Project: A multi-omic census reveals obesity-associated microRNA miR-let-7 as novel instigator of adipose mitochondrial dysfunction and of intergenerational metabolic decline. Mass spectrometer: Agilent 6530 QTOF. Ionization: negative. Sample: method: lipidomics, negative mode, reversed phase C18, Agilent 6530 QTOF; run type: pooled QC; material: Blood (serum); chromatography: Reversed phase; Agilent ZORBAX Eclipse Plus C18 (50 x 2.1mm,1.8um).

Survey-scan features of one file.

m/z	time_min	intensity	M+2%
169.063	13.54	1.3e3	-
827.020	13.54	1.2e3	-
531.019	13.55	1.5e3	-
239.004	13.55	1.3e3	-
449.021	13.56	1.4e3	-
963.038	13.56	1.4e3	-
445.991	13.56	1.2e3	-
422.995	13.56	1.2e3	-
774.003	13.56	1.2e3	-
370.011	13.56	1.1e3	-
527.447	13.57	1.9e3	-
520.968	13.58	2.1e3	-
253.036	13.58	2.0e3	-
793.018	13.58	1.1e3	-
404.991	13.58	1.1e3	-
848.987	13.58	1.7e3	-
363.990	13.58	1.1e3	-
538.025	13.58	1.1e3	-
693.006	13.59	2.6e3	-
529.005	13.59	2.4e3	-
241.099	13.60	1.5e3	-
309.175	13.60	1.3e3	-
325.186	13.61	1.7e3	-
159.081	13.62	2.9e3	-
467.307	13.62	2.8e3	-
195.084	13.62	1.3e3	-
977.010	13.62	1.2e3	-
370.013	13.62	1.2e3	-
375.001	13.62	1.1e3	-
197.964	13.62	1.1e3	-
568.995	13.63	1.3e3	-
327.114	13.63	1.2e3	-
142.119	13.64	1.3e3	-
775.008	13.65	1.7e3	-
620.028	13.65	1.2e3	-
179.061	13.66	1.2e3	-
859.017	13.66	1.1e3	-
449.019	13.67	1.4e3	-
159.081	13.67	3.1e3	-
456.998	13.67	1.4e3	-
289.018	13.67	1.3e3	-
538.032	13.67	1.3e3	-
261.139	13.68	1.4e3	-
363.143	13.70	1.2e3	-
200.975	13.70	1.1e3	-
271.090	13.71	1.7e3	-
170.013	13.71	1.2e3	-
155.080	13.71	1.1e3	-
308.002	13.72	2.3e3	-
226.985	13.72	1.4e3	-
446.982	13.72	2.7e3	-
529.007	13.72	2.6e3	-
939.002	13.72	1.3e3	-
888.999	13.72	1.1e3	-
613.013	13.73	2.0e3	-
359.189	13.73	1.4e3	-
363.253	13.75	1.3e3	-
457.009	13.75	1.3e3	-
718.019	13.76	2.1e3	-
239.000	13.76	1.1e3	-
382.141	13.77	1.1e3	-
101.021	13.77	1.9e3	-
547.019	13.77	1.2e3	-
225.028	13.78	2.3e3	-
531.022	13.78	1.4e3	-
142.120	13.78	1.3e3	-
478.991	13.78	1.1e3	-
520.969	13.79	2.2e3	-
554.017	13.79	2.1e3	-
227.204	13.79	1.5e3	-
457.002	13.79	1.5e3	-
446.982	13.80	3.0e3	-
341.113	13.80	1.8e3	-
859.009	13.80	1.4e3	-
303.009	13.80	1.3e3	-
1094.988	13.80	1.1e3	-
170.010	13.80	1.1e3	-
949.011	13.81	1.3e3	-
827.027	13.81	1.2e3	-
179.062	13.81	1.2e3	-
301.011	13.82	1.5e3	-
449.029	13.82	1.4e3	-
226.981	13.82	1.4e3	-
370.014	13.82	1.3e3	-
422.135	13.83	1.4e3	-
448.033	13.83	1.2e3	-
270.095	13.84	1.4e3	-
311.169	13.85	1.6e3	-
486.993	13.85	1.4e3	-
400.146	13.85	1.1e3	-
422.997	13.85	1.1e3	-
528.986	13.86	2.6e3	-
529.035	13.87	2.1e3	-
169.066	13.87	1.3e3	-
933.002	13.87	1.2e3	-
560.993	13.87	1.1e3	-
1044.045	13.87	1.3e3	-
793.018	13.87	1.3e3	-
239.003	13.87	1.2e3	-
1031.007	13.87	1.2e3	-
1119.028	13.88	1.7e3	-
531.016	13.88	1.3e3	-
1103.005	13.88	1.2e3	-
195.086	13.88	1.2e3	-
155.083	13.88	1.1e3	-
446.207	13.89	1.3e3	-
456.031	13.89	1.2e3	-
221.005	13.90	1.3e3	-
620.034	13.90	1.2e3	-
1060.994	13.90	1.1e3	-
139.009	13.91	1.4e3	-
144.998	13.91	1.2e3	-
551.221	13.91	2.8e3	-
209.008	13.91	1.6e3	-
568.996	13.91	1.3e3	-
363.138	13.91	1.2e3	-
382.137	13.92	1.4e3	-
676.991	13.92	1.2e3	-
851.005	13.92	1.2e3	-
523.333	13.92	1.1e3	-
487.311	13.93	1.8e3	-
155.032	13.93	1.5e3	-
941.013	13.93	1.2e3	-
448.036	13.93	1.1e3	-
375.002	13.93	1.1e3	-
547.022	13.93	1.1e3	-
704.009	13.94	1.1e3	-
319.233	13.95	2.1e3	-
142.120	13.95	1.5e3	-
179.064	13.95	1.3e3	-
1024.029	13.95	1.1e3	-
341.109	13.96	1.7e3	-
1021.004	13.96	1.3e3	-
285.035	13.96	1.1e3	-
174.007	13.96	1.1e3	-
799.035	13.97	1.6e3	-
857.006	13.97	1.6e3	-
1038.014	13.97	1.2e3	-
394.984	13.98	1.2e3	-
241.097	13.99	1.6e3	-
240.982	14.00	2.9e3	-
523.002	14.00	2.4e3	-
271.090	14.00	2.0e3	-
1031.019	14.00	1.4e3	-
792.860	14.00	1.1e3	-
270.093	14.01	1.4e3	-
359.189	14.01	1.3e3	-
203.105	14.01	1.3e3	-
538.028	14.01	1.2e3	-
498.026	14.01	1.2e3	-
311.169	14.02	1.7e3	-
139.010	14.03	1.4e3	-
644.976	14.03	1.1e3	-
531.015	14.04	1.3e3	-
309.175	14.04	1.3e3	-
365.028	14.05	2.7e3	-
467.010	14.05	1.2e3	-
1161.014	14.05	1.1e3	-
200.974	14.06	1.1e3	-
179.059	14.06	1.3e3	-
225.028	14.07	2.3e3	-
650.997	14.07	1.4e3	-
389.289	14.07	1.3e3	-
301.013	14.07	1.3e3	-
422.138	14.07	1.2e3	-
456.027	14.08	1.3e3	-
212.105	14.08	1.2e3	-
1038.026	14.08	1.1e3	-
359.186	14.08	1.1e3	-
1045.022	14.08	1.1e3	-
1003.031	14.09	1.4e3	-
1031.006	14.09	1.1e3	-
183.084	14.09	1.1e3	-
963.033	14.10	1.2e3	-
353.214	14.10	1.1e3	-
239.003	14.11	1.4e3	-
311.166	14.11	1.5e3	-
212.100	14.11	1.3e3	-
179.062	14.11	1.3e3	-
271.087	14.12	1.9e3	-
859.017	14.12	1.3e3	-
483.135	14.12	1.1e3	-
113.074	14.13	3.3e3	-
373.205	14.13	1.2e3	-
327.111	14.13	1.1e3	-
370.015	14.14	1.2e3	-
580.027	14.14	1.1e3	-
715.328	14.14	1.1e3	-
528.986	14.15	2.9e3	-
337.235	14.15	1.5e3	-
1003.027	14.16	1.4e3	-
1142.997	14.16	1.1e3	-
100.999	14.16	2.1e3	-
341.109	14.16	1.7e3	-
217.126	14.16	1.5e3	-
325.188	14.16	1.2e3	-
1021.003	14.16	1.1e3	-
881.030	14.17	1.4e3	-
169.063	14.17	1.4e3	-
170.011	14.17	1.3e3	-
